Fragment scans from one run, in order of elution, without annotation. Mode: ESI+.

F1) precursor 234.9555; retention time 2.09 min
234.952 / 999, 216.939 / 643, 204.931 / 477, 199.929 / 363, 198.932 / 969, 195.954 / 379, 182.882 / 363, 166.958 / 379, 154.929 / 416, 143.946 / 379

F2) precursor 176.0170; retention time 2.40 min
168.970 / 260, 158.971 / 225, 156.972 / 246, 152.963 / 281, 148.902 / 232, 140.965 / 218, 138.952 / 999, 123.129 / 324, 120.943 / 324, 106.957 / 302

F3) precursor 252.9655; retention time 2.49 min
236.031 / 559, 234.949 / 999, 222.918 / 623, 218.937 / 505, 217.938 / 612, 199.916 / 559, 198.931 / 849, 174.986 / 537, 139.870 / 494, 138.961 / 526

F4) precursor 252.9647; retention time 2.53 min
234.947 / 999, 218.952 / 209, 216.937 / 581, 211.120 / 218, 198.930 / 316, 167.916 / 218, 162.930 / 228, 140.917 / 325, 117.068 / 228, 112.079 / 190

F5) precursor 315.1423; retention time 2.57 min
298.910 / 319, 294.917 / 999, 277.913 / 456, 276.906 / 579, 222.929 / 333, 208.913 / 297, 184.920 / 311, 131.087 / 304, 121.053 / 427, 101.950 / 297

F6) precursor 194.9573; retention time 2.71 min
176.990 / 666, 174.965 / 398, 156.962 / 838, 146.910 / 473, 138.957 / 999, 131.947 / 430, 131.080 / 494, 127.941 / 559, 120.952 / 483, 105.947 / 440

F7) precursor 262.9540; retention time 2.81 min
234.955 / 999, 226.923 / 392, 218.933 / 401, 216.942 / 526, 202.953 / 384, 198.929 / 624, 192.954 / 535, 182.947 / 446, 174.968 / 508, 98.981 / 375

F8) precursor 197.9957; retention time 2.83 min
196.010 / 482, 174.976 / 999, 157.936 / 422, 156.961 / 921, 156.081 / 431, 139.955 / 413, 138.963 / 508, 136.915 / 388, 108.955 / 370, 105.945 / 508

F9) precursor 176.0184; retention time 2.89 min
164.963 / 413, 156.961 / 999, 150.956 / 523, 140.946 / 579, 138.954 / 661, 129.957 / 338, 116.976 / 558, 116.930 / 331, 106.963 / 365, 97.960 / 455

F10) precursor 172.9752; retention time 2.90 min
166.956 / 552, 156.962 / 999, 138.957 / 624, 136.941 / 479, 134.943 / 812, 131.073 / 395, 117.933 / 468, 116.933 / 520, 115.056 / 458, 59.969 / 677

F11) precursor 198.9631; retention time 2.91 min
176.983 / 252, 176.968 / 282, 175.988 / 242, 174.972 / 999, 174.949 / 242, 158.961 / 267, 156.961 / 252, 138.953 / 363, 106.988 / 348, 70.920 / 272

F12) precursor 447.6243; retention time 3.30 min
389.081 / 466, 355.668 / 514, 342.895 / 504, 332.074 / 590, 320.889 / 523, 314.122 / 476, 274.932 / 514, 161.062 / 523, 152.056 / 485, 136.062 / 999

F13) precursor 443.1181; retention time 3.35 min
366.130 / 521, 359.854 / 478, 297.934 / 436, 271.131 / 510, 251.110 / 500, 247.065 / 500, 192.027 / 521, 152.056 / 723, 136.062 / 999, 129.107 / 489

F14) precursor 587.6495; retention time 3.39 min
527.786 / 333, 525.927 / 347, 513.089 / 347, 457.933 / 397, 332.082 / 638, 322.235 / 283, 305.063 / 347, 152.054 / 305, 136.063 / 581, 112.051 / 999

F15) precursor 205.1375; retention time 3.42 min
180.810 / 605, 174.984 / 999, 156.096 / 373, 138.954 / 383, 131.073 / 444, 120.972 / 504, 116.934 / 394, 113.888 / 363, 104.956 / 504, 103.969 / 404

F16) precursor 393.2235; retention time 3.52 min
274.935 / 830, 272.026 / 694, 269.899 / 999, 244.901 / 897, 212.247 / 745, 160.977 / 830, 149.021 / 847, 121.099 / 677, 115.054 / 609, 47.008 / 830

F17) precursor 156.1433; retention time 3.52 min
134.982 / 92, 134.943 / 312, 134.920 / 358, 129.062 / 486, 120.939 / 183, 116.930 / 284, 115.961 / 422, 106.996 / 275, 106.963 / 999

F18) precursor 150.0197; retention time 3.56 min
134.945 / 999, 133.070 / 133, 116.932 / 488, 105.217 / 666, 45.817 / 433

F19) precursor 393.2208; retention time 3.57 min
370.369 / 939, 337.839 / 939, 318.866 / 959, 318.150 / 959, 288.889 / 959, 282.123 / 899, 270.109 / 979, 214.917 / 859, 211.063 / 999, 139.087 / 959

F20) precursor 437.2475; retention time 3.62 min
407.342 / 762, 371.278 / 795, 354.802 / 728, 342.251 / 694, 330.830 / 999, 308.871 / 863, 283.827 / 711, 226.900 / 880, 158.099 / 677, 142.025 / 694

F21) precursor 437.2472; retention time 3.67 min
435.251 / 999, 385.837 / 905, 367.845 / 942, 357.852 / 867, 250.127 / 829, 228.055 / 942, 213.109 / 792, 112.087 / 792, 110.069 / 905, 104.050 / 811

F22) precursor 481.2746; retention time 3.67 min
419.188 / 672, 390.794 / 724, 383.924 / 861, 370.898 / 947, 308.259 / 689, 289.803 / 896, 287.082 / 689, 253.130 / 861, 236.931 / 999, 110.069 / 741

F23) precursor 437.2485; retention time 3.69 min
382.755 / 736, 378.131 / 841, 345.395 / 859, 345.058 / 753, 320.379 / 806, 314.211 / 771, 276.952 / 789, 225.182 / 999, 193.090 / 841, 119.090 / 876

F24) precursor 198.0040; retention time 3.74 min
174.971 / 706, 158.971 / 376, 156.964 / 999, 144.962 / 390, 140.963 / 315, 138.968 / 346, 138.951 / 924, 126.124 / 330, 109.065 / 300, 105.070 / 308

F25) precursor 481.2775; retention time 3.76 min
464.319 / 878, 394.470 / 758, 386.142 / 706, 366.107 / 878, 318.846 / 775, 314.387 / 999, 314.359 / 689, 235.894 / 740, 202.104 / 810, 202.053 / 706

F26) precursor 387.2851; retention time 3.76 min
328.882 / 153, 299.361 / 153, 292.831 / 153, 273.897 / 184, 245.874 / 184, 223.947 / 160, 205.129 / 999, 201.041 / 146, 178.120 / 163, 129.103 / 153

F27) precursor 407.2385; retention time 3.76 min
405.186 / 749, 389.219 / 890, 353.839 / 733, 341.265 / 687, 333.376 / 874, 319.901 / 749, 308.347 / 859, 254.969 / 718, 227.161 / 702, 193.090 / 999

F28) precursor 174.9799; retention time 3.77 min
156.963 / 999, 145.104 / 426, 140.956 / 704, 138.961 / 459, 122.946 / 360, 120.953 / 631, 120.950 / 434, 115.970 / 491, 106.964 / 385, 100.957 / 328

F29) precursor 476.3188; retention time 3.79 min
470.835 / 480, 435.713 / 441, 378.055 / 454, 370.814 / 415, 318.892 / 467, 234.155 / 765, 208.038 / 415, 178.115 / 467, 177.111 / 519, 133.089 / 999

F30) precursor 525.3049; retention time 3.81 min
480.309 / 792, 457.873 / 961, 410.832 / 868, 348.156 / 999, 342.376 / 810, 301.193 / 810, 270.250 / 868, 157.094 / 924, 138.075 / 943, 102.056 / 868

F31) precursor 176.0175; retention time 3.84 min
160.107 / 338, 156.976 / 999, 140.950 / 354, 138.955 / 427, 136.946 / 298, 120.954 / 395, 118.961 / 379, 117.985 / 354, 116.977 / 314, 85.043 / 314

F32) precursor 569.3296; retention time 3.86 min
556.074 / 999, 555.084 / 853, 518.132 / 853, 295.157 / 957, 279.099 / 875, 230.094 / 937, 226.111 / 875, 198.128 / 791, 187.007 / 895, 182.092 / 749

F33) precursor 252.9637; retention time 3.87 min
235.955 / 268, 234.955 / 999, 230.883 / 262, 218.936 / 280, 216.937 / 767, 200.922 / 529, 198.933 / 280, 177.024 / 268, 162.070 / 262, 124.080 / 291

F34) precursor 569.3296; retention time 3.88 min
561.951 / 781, 515.792 / 854, 455.746 / 781, 452.802 / 891, 444.774 / 745, 428.369 / 818, 372.298 / 672, 342.217 / 818, 163.914 / 999, 99.011 / 672

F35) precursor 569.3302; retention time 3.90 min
478.826 / 718, 452.921 / 736, 430.795 / 999, 395.189 / 771, 380.872 / 718, 372.801 / 771, 360.851 / 684, 321.163 / 754, 240.109 / 718, 201.111 / 754

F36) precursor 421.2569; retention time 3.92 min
419.228 / 999, 405.191 / 543, 331.217 / 555, 274.872 / 531, 268.991 / 666, 250.935 / 678, 230.904 / 555, 196.886 / 691, 181.062 / 531, 168.073 / 543

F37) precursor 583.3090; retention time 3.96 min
468.776 / 773, 460.958 / 961, 401.059 / 697, 400.195 / 754, 392.843 / 792, 369.864 / 867, 359.858 / 773, 357.705 / 999, 311.240 / 754, 187.072 / 716

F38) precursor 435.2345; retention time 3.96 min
428.073 / 329, 366.332 / 329, 350.887 / 310, 319.892 / 372, 194.908 / 329, 185.114 / 999, 173.090 / 335, 156.105 / 341, 156.081 / 273, 120.082 / 316

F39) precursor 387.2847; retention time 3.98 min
346.894 / 143, 315.878 / 90, 311.915 / 92, 307.882 / 106, 223.034 / 90, 206.134 / 174, 205.130 / 999, 178.121 / 327, 173.138 / 110, 157.142 / 100

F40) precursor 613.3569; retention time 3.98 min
611.301 / 749, 526.780 / 767, 502.286 / 713, 405.796 / 785, 402.296 / 767, 401.825 / 999, 368.869 / 910, 157.038 / 821, 133.084 / 839, 120.076 / 839

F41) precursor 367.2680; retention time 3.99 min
324.235 / 244, 318.821 / 283, 287.211 / 250, 237.857 / 289, 205.127 / 411, 186.119 / 233, 185.114 / 999, 183.143 / 472, 177.048 / 250, 164.958 / 255

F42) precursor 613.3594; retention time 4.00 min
611.315 / 962, 594.279 / 999, 529.845 / 943, 497.946 / 795, 490.253 / 777, 460.505 / 814, 435.028 / 943, 382.117 / 758, 336.235 / 795, 258.100 / 887

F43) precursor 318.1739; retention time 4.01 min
316.195 / 289, 240.770 / 201, 222.918 / 165, 206.130 / 361, 205.177 / 225, 205.129 / 999, 202.067 / 173, 178.123 / 505, 140.153 / 209, 122.093 / 185

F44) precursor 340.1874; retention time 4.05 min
338.260 / 723, 312.896 / 740, 290.895 / 775, 274.134 / 723, 260.912 / 723, 259.990 / 723, 252.111 / 706, 236.172 / 827, 205.114 / 758, 103.044 / 999

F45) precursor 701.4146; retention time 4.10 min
681.410 / 544, 679.334 / 617, 630.556 / 559, 560.741 / 617, 512.594 / 999, 341.188 / 661, 222.111 / 544, 217.114 / 676, 141.102 / 661, 131.071 / 559

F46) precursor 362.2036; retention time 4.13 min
362.199 / 76, 242.912 / 71, 240.903 / 84, 211.132 / 72, 183.151 / 717, 159.091 / 65, 156.166 / 68, 156.138 / 999, 133.087 / 147, 102.068 / 76

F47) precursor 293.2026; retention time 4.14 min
257.122 / 250, 248.115 / 345, 239.107 / 393, 230.104 / 985, 212.096 / 962, 202.129 / 335, 194.085 / 999, 193.123 / 268, 160.139 / 322, 156.137 / 376

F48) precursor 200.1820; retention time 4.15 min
174.988 / 735, 174.972 / 685, 158.977 / 558, 140.958 / 999, 139.976 / 509, 138.954 / 901, 122.948 / 744, 106.992 / 500, 96.939 / 764, 60.926 / 568

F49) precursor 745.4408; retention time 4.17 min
737.901 / 893, 725.138 / 808, 662.680 / 808, 634.574 / 914, 599.281 / 829, 591.690 / 999, 468.250 / 765, 361.176 / 935, 225.104 / 829, 205.128 / 977

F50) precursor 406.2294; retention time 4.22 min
403.731 / 809, 344.180 / 825, 339.693 / 841, 332.951 / 761, 327.883 / 761, 300.868 / 952, 235.155 / 968, 140.141 / 730, 129.110 / 841, 111.076 / 999

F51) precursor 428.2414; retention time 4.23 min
425.220 / 793, 358.911 / 999, 340.166 / 840, 337.949 / 761, 294.153 / 935, 264.881 / 951, 166.087 / 951, 144.080 / 888, 133.088 / 825, 124.082 / 983

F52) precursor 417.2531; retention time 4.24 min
384.213 / 617, 384.068 / 579, 364.168 / 555, 357.205 / 555, 345.932 / 740, 171.098 / 691, 166.090 / 999, 159.111 / 617, 131.089 / 542, 122.067 / 814

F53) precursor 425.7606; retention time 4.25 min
386.839 / 530, 379.379 / 641, 342.207 / 555, 332.149 / 641, 233.942 / 616, 221.138 / 999, 188.915 / 518, 144.077 / 937, 133.085 / 543, 104.048 / 616

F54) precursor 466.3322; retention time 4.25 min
412.283 / 803, 338.257 / 362, 337.252 / 956, 319.237 / 427, 287.967 / 333, 276.155 / 340, 272.134 / 326, 243.163 / 355, 227.154 / 999, 119.083 / 326

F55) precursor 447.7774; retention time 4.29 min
436.390 / 674, 429.281 / 709, 406.980 / 604, 343.393 / 639, 317.912 / 651, 308.210 / 616, 263.163 / 558, 177.111 / 999, 173.090 / 569, 133.084 / 801

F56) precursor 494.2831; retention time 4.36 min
492.723 / 695, 492.014 / 680, 481.452 / 999, 471.274 / 768, 381.272 / 709, 209.098 / 680, 205.017 / 753, 188.103 / 695, 166.087 / 826, 162.062 / 753

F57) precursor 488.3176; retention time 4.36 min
470.296 / 853, 382.813 / 999, 368.380 / 980, 365.821 / 871, 325.171 / 980, 320.871 / 980, 310.149 / 980, 300.923 / 817, 248.176 / 817, 128.073 / 908

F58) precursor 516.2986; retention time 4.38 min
458.862 / 775, 446.922 / 775, 412.196 / 723, 408.161 / 999, 401.781 / 844, 360.700 / 809, 349.728 / 758, 228.208 / 895, 166.087 / 930, 135.093 / 775

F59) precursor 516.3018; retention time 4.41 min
457.988 / 999, 443.478 / 886, 440.837 / 829, 437.313 / 999, 406.217 / 923, 189.089 / 961, 177.117 / 829, 176.104 / 848, 137.032 / 923, 124.069 / 886

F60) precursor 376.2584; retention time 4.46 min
318.205 / 999, 288.896 / 471, 271.914 / 500, 253.903 / 567, 237.968 / 461, 196.074 / 480, 164.925 / 461, 145.056 / 490, 120.082 / 442, 109.104 / 490

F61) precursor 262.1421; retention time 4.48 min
236.148 / 999, 226.933 / 490, 171.886 / 472, 154.934 / 490, 139.123 / 436, 129.859 / 463, 128.069 / 454, 117.055 / 500, 116.977 / 436, 98.061 / 509

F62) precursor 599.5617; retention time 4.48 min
599.556 / 999, 528.216 / 447, 515.233 / 447, 492.287 / 447, 487.424 / 438, 260.176 / 438, 231.101 / 438, 174.092 / 457, 141.144 / 447, 130.107 / 428

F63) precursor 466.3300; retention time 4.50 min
464.280 / 363, 412.282 / 547, 337.249 / 999, 319.240 / 515, 295.206 / 389, 227.180 / 431, 215.186 / 400, 203.146 / 452, 183.124 / 458, 158.083 / 426

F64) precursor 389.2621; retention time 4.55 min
344.859 / 777, 260.202 / 666, 234.127 / 936, 177.131 / 761, 177.094 / 729, 170.017 / 650, 167.030 / 745, 150.094 / 682, 149.027 / 999, 129.925 / 745

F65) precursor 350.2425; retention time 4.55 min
313.203 / 324, 292.192 / 999, 284.891 / 338, 274.182 / 513, 252.111 / 358, 239.118 / 351, 234.182 / 580, 189.029 / 310, 149.080 / 358, 117.066 / 331

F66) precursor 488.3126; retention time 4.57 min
413.021 / 799, 405.896 / 763, 396.255 / 727, 379.351 / 836, 366.187 / 999, 332.873 / 890, 326.795 / 836, 253.095 / 727, 164.917 / 745, 103.072 / 763

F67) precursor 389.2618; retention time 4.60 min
358.364 / 413, 308.015 / 525, 252.067 / 422, 207.100 / 439, 205.126 / 629, 196.044 / 431, 182.928 / 405, 171.028 / 456, 161.065 / 431, 149.022 / 999

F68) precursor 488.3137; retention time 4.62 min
472.217 / 679, 470.296 / 604, 446.870 / 703, 413.259 / 999, 396.180 / 654, 371.385 / 728, 330.392 / 666, 314.854 / 716, 166.090 / 604, 143.088 / 580

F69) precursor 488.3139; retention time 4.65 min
470.279 / 999, 446.863 / 487, 428.852 / 562, 414.268 / 937, 410.854 / 674, 374.818 / 487, 369.868 / 649, 361.892 / 587, 319.145 / 487, 218.939 / 537

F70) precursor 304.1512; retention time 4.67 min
302.230 / 517, 302.211 / 864, 285.116 / 483, 264.072 / 550, 255.205 / 573, 236.120 / 584, 201.959 / 584, 166.054 / 640, 141.094 / 471, 98.060 / 999

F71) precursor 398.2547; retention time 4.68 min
382.249 / 283, 380.233 / 227, 354.255 / 324, 341.389 / 252, 311.180 / 227, 261.203 / 463, 260.202 / 999, 209.084 / 221, 138.087 / 319, 102.056 / 247

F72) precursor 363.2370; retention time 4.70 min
346.212 / 121, 328.391 / 160, 304.192 / 158, 260.192 / 293, 253.922 / 172, 234.186 / 999, 224.159 / 191, 194.972 / 132, 131.050 / 124, 130.050 / 315

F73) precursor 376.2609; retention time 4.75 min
344.223 / 571, 322.953 / 273, 319.255 / 329, 318.204 / 999, 301.192 / 323, 263.920 / 279, 260.210 / 608, 244.120 / 279, 137.069 / 298, 44.919 / 316

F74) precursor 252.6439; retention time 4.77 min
234.954 / 999, 222.140 / 568, 206.126 / 599, 205.009 / 526, 200.153 / 599, 193.126 / 484, 160.084 / 442, 153.915 / 536, 145.104 / 484, 136.925 / 463

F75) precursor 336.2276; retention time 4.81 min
278.173 / 464, 274.217 / 560, 260.918 / 424, 260.200 / 687, 234.184 / 999, 212.926 / 392, 194.903 / 399, 158.911 / 495, 137.081 / 583, 136.074 / 416

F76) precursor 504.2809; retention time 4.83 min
485.229 / 870, 437.376 / 838, 399.809 / 773, 392.745 / 789, 366.888 / 757, 335.688 / 822, 321.278 / 983, 285.140 / 999, 262.890 / 822, 143.092 / 725

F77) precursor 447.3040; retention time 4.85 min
385.021 / 892, 355.019 / 802, 341.239 / 802, 267.108 / 892, 258.865 / 785, 243.163 / 785, 231.183 / 838, 209.137 / 892, 198.113 / 838, 107.089 / 999

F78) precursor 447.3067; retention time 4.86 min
406.956 / 447, 368.854 / 429, 338.256 / 999, 312.210 / 438, 299.166 / 579, 236.123 / 447, 234.179 / 421, 185.028 / 456, 171.119 / 421, 131.090 / 596

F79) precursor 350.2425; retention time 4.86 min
348.253 / 341, 318.208 / 443, 294.198 / 276, 293.196 / 341, 292.193 / 869, 274.216 / 609, 274.179 / 999, 234.186 / 467, 148.074 / 256, 95.951 / 272

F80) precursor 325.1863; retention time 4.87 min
293.196 / 999, 286.173 / 658, 268.182 / 683, 265.085 / 619, 260.199 / 961, 245.260 / 582, 227.091 / 645, 223.935 / 582, 146.060 / 557, 136.081 / 746

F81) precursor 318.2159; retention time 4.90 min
297.164 / 500, 252.939 / 467, 224.069 / 409, 208.097 / 451, 206.155 / 999, 181.071 / 491, 180.093 / 409, 160.119 / 426, 137.085 / 459, 122.060 / 401

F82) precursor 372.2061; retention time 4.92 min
322.151 / 409, 287.183 / 400, 260.200 / 999, 251.141 / 400, 241.846 / 400, 234.194 / 472, 181.064 / 454, 180.160 / 390, 161.143 / 390, 121.101 / 390

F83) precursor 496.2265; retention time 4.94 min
336.142 / 383, 335.131 / 322, 288.122 / 356, 209.099 / 547, 208.055 / 370, 185.086 / 534, 170.090 / 431, 147.079 / 315, 145.063 / 903, 144.067 / 999

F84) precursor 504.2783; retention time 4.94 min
469.030 / 649, 464.816 / 999, 429.305 / 597, 398.369 / 688, 387.250 / 636, 327.234 / 700, 306.163 / 597, 273.146 / 636, 255.087 / 584, 128.071 / 622

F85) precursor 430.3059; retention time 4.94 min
338.267 / 427, 337.255 / 999, 329.174 / 409, 328.986 / 418, 315.369 / 445, 251.158 / 427, 216.124 / 454, 205.205 / 409, 180.040 / 472, 145.095 / 445

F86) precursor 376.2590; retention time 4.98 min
374.267 / 280, 318.206 / 999, 305.102 / 166, 301.235 / 233, 300.234 / 687, 300.193 / 262, 260.203 / 246, 251.066 / 148, 230.237 / 151, 119.016 / 272

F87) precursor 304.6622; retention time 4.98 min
262.164 / 999, 254.134 / 685, 237.105 / 699, 236.056 / 785, 217.886 / 714, 216.089 / 728, 206.156 / 899, 204.089 / 785, 192.143 / 742, 142.118 / 699

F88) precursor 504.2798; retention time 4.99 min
425.430 / 838, 424.835 / 820, 418.260 / 838, 379.197 / 856, 326.216 / 999, 303.130 / 838, 223.108 / 785, 190.123 / 820, 144.070 / 838, 125.095 / 820

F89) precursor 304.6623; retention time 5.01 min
234.901 / 792, 234.185 / 999, 228.199 / 827, 205.133 / 844, 203.086 / 810, 188.103 / 827, 124.040 / 878, 105.070 / 861, 83.916 / 741, 65.929 / 741

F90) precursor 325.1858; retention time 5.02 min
268.181 / 191, 267.181 / 305, 266.177 / 999, 249.168 / 191, 248.198 / 747, 248.165 / 732, 209.176 / 178, 154.914 / 145, 136.078 / 206, 121.064 / 206

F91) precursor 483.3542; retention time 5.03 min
449.095 / 268, 413.278 / 410, 412.285 / 999, 342.405 / 321, 337.257 / 484, 319.245 / 315, 295.294 / 289, 227.112 / 273, 209.130 / 442, 154.924 / 268

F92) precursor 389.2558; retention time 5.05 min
372.215 / 164, 300.192 / 77, 261.203 / 359, 260.199 / 999, 227.067 / 77, 178.124 / 123, 166.054 / 83, 136.074 / 146, 130.049 / 581, 123.066 / 91

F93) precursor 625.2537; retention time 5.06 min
537.754 / 647, 457.852 / 718, 447.263 / 633, 408.278 / 577, 366.206 / 914, 303.210 / 999, 274.144 / 577, 170.027 / 647, 148.055 / 591, 120.082 / 647

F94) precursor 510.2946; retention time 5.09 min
507.276 / 671, 393.293 / 871, 362.237 / 856, 361.177 / 771, 345.129 / 685, 344.870 / 742, 337.290 / 699, 312.115 / 699, 309.088 / 742, 119.081 / 999

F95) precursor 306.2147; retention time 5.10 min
290.125 / 445, 269.913 / 411, 247.190 / 403, 242.903 / 445, 235.187 / 898, 234.184 / 999, 192.136 / 428, 150.092 / 395, 132.103 / 512, 123.069 / 395

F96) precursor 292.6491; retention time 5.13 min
253.139 / 749, 244.128 / 999, 239.906 / 422, 236.139 / 388, 196.895 / 422, 194.914 / 448, 176.118 / 396, 121.099 / 465, 105.070 / 482, 92.059 / 500

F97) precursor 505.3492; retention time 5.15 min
489.315 / 761, 462.481 / 840, 446.826 / 856, 443.278 / 793, 364.153 / 936, 355.256 / 999, 352.395 / 888, 319.255 / 777, 297.213 / 761, 169.056 / 714

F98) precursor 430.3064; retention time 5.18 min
415.310 / 875, 359.104 / 736, 319.241 / 791, 296.267 / 736, 295.240 / 916, 290.123 / 722, 246.113 / 805, 244.127 / 791, 202.183 / 749, 199.157 / 999

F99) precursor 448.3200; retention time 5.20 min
412.284 / 888, 337.251 / 999, 319.237 / 736, 228.146 / 752, 227.180 / 428, 227.145 / 448, 213.164 / 489, 209.132 / 608, 199.150 / 489, 175.113 / 436

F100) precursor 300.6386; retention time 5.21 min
262.148 / 568, 244.131 / 620, 235.125 / 999, 234.911 / 662, 222.137 / 683, 212.079 / 536, 199.130 / 568, 133.100 / 515, 113.987 / 725, 105.070 / 579

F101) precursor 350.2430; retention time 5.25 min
318.207 / 141, 293.194 / 239, 292.191 / 999, 286.216 / 138, 275.220 / 155, 275.180 / 139, 274.217 / 804, 274.179 / 951, 234.185 / 321, 194.079 / 245

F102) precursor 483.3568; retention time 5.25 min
481.246 / 360, 453.069 / 301, 430.283 / 430, 412.282 / 999, 379.235 / 295, 338.245 / 462, 337.253 / 806, 319.253 / 457, 182.089 / 295, 123.122 / 285

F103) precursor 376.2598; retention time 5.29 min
344.221 / 207, 319.207 / 223, 318.206 / 999, 301.199 / 203, 300.230 / 546, 300.196 / 625, 260.199 / 271, 234.186 / 594, 145.051 / 350, 127.038 / 130

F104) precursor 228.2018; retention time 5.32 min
160.929 / 466, 151.042 / 381, 138.968 / 999, 120.954 / 517, 119.088 / 347, 109.063 / 381, 104.958 / 356, 95.085 / 390, 88.954 / 347, 87.938 / 415

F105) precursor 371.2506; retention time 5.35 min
354.187 / 88, 333.089 / 90, 275.220 / 244, 274.216 / 999, 245.132 / 86, 221.174 / 90, 202.108 / 156, 201.082 / 154, 185.123 / 102, 174.074 / 102

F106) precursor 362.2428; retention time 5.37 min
318.204 / 999, 301.195 / 169, 300.195 / 497, 286.218 / 301, 260.201 / 189, 208.096 / 162, 181.070 / 180, 150.092 / 139, 136.076 / 210, 123.069 / 159

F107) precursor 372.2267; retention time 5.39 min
318.206 / 237, 300.233 / 316, 300.190 / 332, 275.219 / 233, 274.217 / 999, 260.203 / 355, 219.089 / 221, 194.084 / 209, 170.020 / 241, 139.071 / 209

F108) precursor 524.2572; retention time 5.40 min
363.172 / 281, 353.186 / 218, 344.168 / 215, 337.159 / 212, 242.115 / 257, 237.130 / 490, 192.173 / 233, 185.094 / 212, 145.060 / 772, 144.066 / 999

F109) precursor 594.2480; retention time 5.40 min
529.575 / 734, 504.358 / 687, 453.663 / 999, 448.839 / 780, 446.136 / 828, 394.367 / 687, 367.140 / 765, 333.115 / 703, 283.228 / 703, 101.051 / 687

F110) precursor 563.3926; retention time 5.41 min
560.332 / 999, 556.966 / 560, 545.290 / 530, 489.235 / 489, 458.802 / 469, 403.874 / 550, 325.171 / 500, 200.136 / 469, 145.118 / 500, 132.103 / 489

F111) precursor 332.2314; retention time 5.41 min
286.216 / 259, 260.200 / 900, 234.185 / 416, 222.108 / 256, 209.102 / 294, 208.096 / 999, 187.070 / 229, 164.109 / 263, 150.090 / 271, 123.067 / 507

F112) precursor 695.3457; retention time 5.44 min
571.142 / 999, 570.966 / 836, 558.734 / 690, 539.713 / 945, 483.778 / 872, 405.183 / 690, 357.965 / 745, 283.063 / 799, 250.174 / 926, 133.086 / 890

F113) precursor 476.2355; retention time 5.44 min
432.232 / 999, 429.282 / 447, 366.229 / 514, 345.162 / 476, 320.045 / 447, 250.173 / 961, 250.079 / 866, 243.083 / 514, 240.008 / 466, 207.060 / 485

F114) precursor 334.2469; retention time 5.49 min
332.216 / 359, 282.829 / 286, 278.156 / 415, 250.146 / 281, 234.243 / 292, 234.183 / 999, 181.086 / 292, 150.096 / 292, 123.071 / 286, 107.091 / 354

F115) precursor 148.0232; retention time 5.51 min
134.080 / 468, 133.074 / 159, 128.062 / 393, 124.977 / 510, 123.967 / 999, 119.064 / 468, 116.934 / 202, 107.077 / 478, 106.064 / 393

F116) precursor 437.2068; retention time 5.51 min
376.411 / 999, 369.883 / 856, 314.842 / 910, 248.958 / 892, 240.187 / 856, 219.009 / 892, 209.109 / 910, 146.112 / 999, 127.028 / 910, 117.072 / 999

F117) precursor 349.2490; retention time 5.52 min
302.074 / 384, 294.205 / 559, 293.229 / 412, 276.879 / 461, 276.195 / 999, 274.213 / 412, 243.197 / 384, 234.185 / 419, 211.129 / 391, 145.100 / 566

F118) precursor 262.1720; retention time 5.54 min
192.142 / 306, 179.135 / 301, 158.101 / 306, 152.051 / 292, 151.921 / 269, 139.042 / 342, 138.037 / 999, 133.081 / 292, 125.144 / 315, 125.030 / 524

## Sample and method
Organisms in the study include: Acropora, Porites
Instrument: maXis
Study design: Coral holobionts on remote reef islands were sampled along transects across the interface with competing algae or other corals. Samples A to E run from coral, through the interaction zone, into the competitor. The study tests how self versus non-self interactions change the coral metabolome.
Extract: 70% methanol
Setting: Flint island
Material: coral or algae tissue disc
Method: maXis qTOF positive mode
Transect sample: B
Project: Southern Line Islands Coral Interactions metabolome
Repository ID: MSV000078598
